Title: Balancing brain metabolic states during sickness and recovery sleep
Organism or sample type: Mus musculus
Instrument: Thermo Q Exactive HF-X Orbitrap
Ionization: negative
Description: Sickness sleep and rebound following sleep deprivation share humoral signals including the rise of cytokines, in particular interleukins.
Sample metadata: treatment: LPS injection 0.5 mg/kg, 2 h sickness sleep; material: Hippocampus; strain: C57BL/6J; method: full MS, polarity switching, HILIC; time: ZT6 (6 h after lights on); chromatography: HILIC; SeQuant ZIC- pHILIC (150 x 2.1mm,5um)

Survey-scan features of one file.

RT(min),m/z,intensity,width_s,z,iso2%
1.36,788.5239,5.0e5,7,-,-
1.36,738.5086,5.0e5,4,1,-
1.36,726.5448,4.6e5,9,-,-
1.36,295.2275,4.5e5,17,-,-
1.36,750.5453,4.4e5,8,1,-
1.36,241.1808,4.4e5,7,-,-
1.36,608.3206,3.8e5,10,-,-
1.38,93.0012,9.4e5,54,-,-
1.38,77.2714,9.2e5,7,-,-
1.38,697.2914,6.3e5,7,-,-
1.38,77.2721,5.5e5,8,-,-
1.38,256.1918,4.9e5,16,-,-
1.38,284.1864,4.5e5,9,-,-
1.38,313.2380,4.1e5,18,-,-
1.38,77.3829,3.5e5,7,-,-
1.38,243.1962,3.3e5,12,-,-
1.38,327.2177,3.2e5,4,-,-
1.39,171.1389,2.6e6,46,-,-
1.39,165.0407,1.8e6,25,-,-
1.39,711.4231,1.1e6,10,1,-
1.39,239.0595,9.5e5,14,-,-
1.39,223.0282,8.3e5,17,-,-
1.39,339.3265,6.3e5,13,-,-
1.39,315.2534,5.2e5,7,-,-
1.39,313.0782,4.2e5,13,-,-
1.39,221.1546,3.2e5,31,-,-
1.41,101.0606,4.6e6,17,-,-
1.41,213.1495,6.4e5,12,-,-
1.41,192.0824,3.4e5,8,-,-
1.43,143.1075,3.8e6,15,-,-
1.43,85.0294,1.6e6,18,-,-
1.43,255.2247,8.4e5,12,-,-
1.43,286.2020,4.9e5,10,-,-
1.43,285.2220,4.2e5,12,-,-
1.43,285.2067,3.7e5,17,-,-
1.45,311.2953,2.4e6,13,-,-
1.45,283.2761,1.5e6,11,-,-
1.45,821.5753,1.3e6,19,1,-
1.45,866.5562,1.0e6,10,-,-
1.45,283.2494,9.4e5,7,-,-
1.45,693.4125,6.7e5,9,1,-
1.45,283.2464,5.9e5,17,-,-
1.45,459.0081,4.9e5,11,-,-
1.45,255.1980,4.7e5,14,-,-
1.45,215.1651,4.3e5,18,-,-
1.45,417.3218,4.3e5,12,-,-
1.45,731.4043,3.8e5,12,1,-
1.45,256.1013,3.7e5,9,-,-
1.45,351.2175,3.5e5,16,-,-
1.47,357.3008,4.9e6,14,-,-
1.47,568.2679,1.2e6,11,1,-
1.47,71.0683,8.4e5,16,-,-
1.47,310.3112,7.1e5,11,-,-
1.47,281.8806,6.0e5,14,-,-
1.47,202.0906,5.5e5,7,-,-
1.47,284.6579,5.2e5,17,-,-
1.47,870.5866,4.9e5,11,1,-
1.47,373.2591,3.4e5,12,-,-
1.47,846.5871,3.3e5,11,-,-
1.49,143.1075,5.0e6,12,-,-
1.49,70.8169,4.8e6,16,-,-
1.49,70.8175,4.2e6,16,-,-
1.49,297.2432,2.6e6,19,1,-
1.49,842.5559,1.2e6,18,1,24
1.49,71.0677,1.0e6,14,-,-
1.49,723.5957,6.9e5,11,-,-
1.49,297.2799,4.1e5,10,-,-
1.49,792.5406,3.7e5,18,-,-
1.49,185.1181,3.3e5,30,-,-
1.49,371.2800,3.2e5,10,-,-
1.49,401.3270,3.2e5,10,-,-
1.51,133.0657,3.7e6,10,1,-
1.51,820.5720,2.9e6,21,-,-
1.51,269.2484,2.3e6,13,1,-
1.51,112.0515,1.5e6,49,-,-
1.51,97.0294,1.2e6,13,-,-
1.51,285.1258,1.1e6,11,-,-
1.51,373.2955,7.3e5,16,-,-
1.51,403.3061,6.2e5,12,-,-
1.51,243.1712,5.8e5,9,-,-
1.51,867.5586,5.0e5,12,-,-
1.51,395.2435,4.6e5,17,1,-
1.51,771.5055,3.6e5,11,1,-
1.52,283.2268,2.6e6,16,1,-
1.52,283.3038,2.4e6,12,1,-
1.52,401.2905,2.2e6,16,1,-
1.52,70.5709,1.3e6,17,-,-
1.52,393.2775,1.2e6,11,1,36
1.52,358.3041,1.2e6,16,-,-
1.52,70.5716,1.1e6,16,-,-
1.52,344.2803,1.1e6,16,1,-
1.52,457.1867,1.0e6,12,1,-
1.52,326.2699,9.0e5,12,1,-
1.52,145.0504,8.8e5,17,-,-
1.52,299.2587,8.5e5,21,-,-
1.52,619.2888,7.0e5,10,-,-
1.52,189.0919,6.4e5,14,-,-
1.52,329.2694,5.9e5,14,-,-
1.52,312.2987,5.8e5,12,-,-
1.52,141.0920,4.5e5,23,-,-
1.52,125.0970,3.9e5,13,-,-
1.52,283.1790,3.9e5,8,-,-
1.52,177.0919,3.7e5,22,-,-
1.52,211.1338,3.4e5,22,-,-
1.54,182.9639,3.9e6,6,-,-
1.54,296.2592,3.6e6,12,1,-
1.54,138.0195,3.5e6,9,-,-
1.54,89.0243,2.4e6,18,-,-
1.54,298.2748,2.1e6,12,1,-
1.54,280.2648,1.4e6,16,1,-
1.54,205.1596,1.3e6,19,1,-
1.54,314.2698,1.2e6,11,1,-
1.54,485.2802,8.5e5,16,1,-
1.54,868.5704,4.6e5,9,-,-
1.54,715.6100,3.7e5,11,-,-
1.54,310.2385,3.5e5,10,-,-
1.54,277.1555,3.4e5,10,-,-
1.54,223.1338,3.2e5,17,-,-
1.54,209.1182,3.2e5,29,-,-
1.56,129.0919,3.0e6,16,-,-
1.56,242.1761,2.4e6,7,1,-
1.56,184.9610,9.9e5,11,-,-
1.56,155.1076,6.2e5,19,-,-
1.56,127.0399,4.5e5,25,-,-
1.56,145.0868,4.2e5,8,-,-
1.56,178.0667,3.7e5,10,-,-
1.58,219.1025,8.1e5,19,-,-
1.58,312.2542,7.3e5,16,-,-
1.60,226.1812,6.6e5,9,-,-
1.60,284.2768,4.6e5,6,-,-
1.60,153.0919,3.2e5,13,-,-
1.62,282.2679,3.4e5,6,-,-
1.64,219.1753,3.9e6,45,-,-
1.64,112.9854,2.2e6,23,-,-
1.64,462.2989,1.8e6,12,1,-
1.64,480.3094,1.1e6,13,1,-
1.64,528.3094,5.9e5,15,-,-
1.64,127.0763,4.3e5,34,-,-
1.64,185.0276,4.1e5,11,-,-
1.64,284.2581,3.6e5,10,-,-
1.65,500.2782,3.9e6,11,1,-
1.65,73.0294,2.5e6,7,-,-
1.65,478.2937,2.4e6,10,1,-
1.65,215.1105,1.0e6,10,-,-
1.65,214.0542,6.0e5,6,-,-
1.65,229.1556,5.7e5,8,-,-
1.65,431.2283,5.2e5,9,-,-
1.65,464.3142,4.8e5,12,-,-
1.65,207.0119,4.5e5,11,-,-
1.65,167.0712,3.8e5,17,-,-
1.65,163.1127,3.3e5,11,-,-
1.67,171.1025,1.3e6,22,-,-
1.67,436.2830,6.4e5,11,1,-
1.67,228.1603,3.9e5,9,-,-
1.69,174.0406,2.9e6,63,-,-
1.69,199.7694,3.7e5,6,-,-
1.69,155.0712,3.3e5,17,-,-
1.71,300.1814,1.8e6,7,1,-
1.71,357.2029,1.5e6,7,1,-
1.71,113.0607,4.5e5,13,-,-
1.71,522.3565,4.2e5,9,-,-
1.73,129.0919,2.9e6,28,-,-
1.73,584.3574,2.3e6,8,1,-
1.73,437.2670,1.8e6,8,1,-
1.73,452.2781,1.4e6,9,1,-
1.73,461.2673,1.2e6,9,1,-
1.73,345.2068,7.2e5,9,-,-
1.73,457.2358,7.0e5,8,1,-
1.73,483.1161,6.9e5,18,-,-
1.73,149.0606,6.4e5,11,-,-
1.73,628.3259,5.3e5,10,1,-
1.73,137.0242,5.3e5,8,-,-
1.75,83.0250,1.5e6,7,-,-
1.75,109.0406,1.3e6,11,-,-
1.75,604.3259,1.1e6,10,1,-
1.75,283.2568,1.0e6,6,-,-
1.75,157.0869,1.0e6,10,-,-
1.75,520.3407,9.7e5,9,1,-
1.75,91.0301,7.9e5,7,-,-
1.75,82.0410,7.7e5,9,-,-
1.75,92.0253,6.5e5,10,-,-
1.75,463.2831,5.8e5,10,-,-
1.75,490.2938,5.3e5,9,-,-
1.75,110.0358,4.3e5,7,-,-
1.75,170.1185,4.3e5,8,-,-
1.75,111.0562,3.9e5,8,-,-
1.77,254.1162,1.8e6,6,-,-
1.77,208.1027,8.8e5,4,-,-
1.77,206.0821,7.3e5,4,-,-
1.77,468.2491,6.2e5,7,-,-
1.77,417.2128,4.3e5,7,-,-
1.77,433.2357,3.9e5,7,-,-
1.77,419.2569,3.9e5,8,-,-
1.77,111.0450,3.4e5,23,-,-
1.79,494.3252,3.1e6,7,1,-
1.79,151.0399,1.8e6,64,-,-
1.79,464.2779,1.6e6,6,1,-
1.79,131.0712,1.1e6,7,-,-
1.79,152.9957,6.4e5,8,-,-
1.79,225.1859,6.2e5,4,-,-
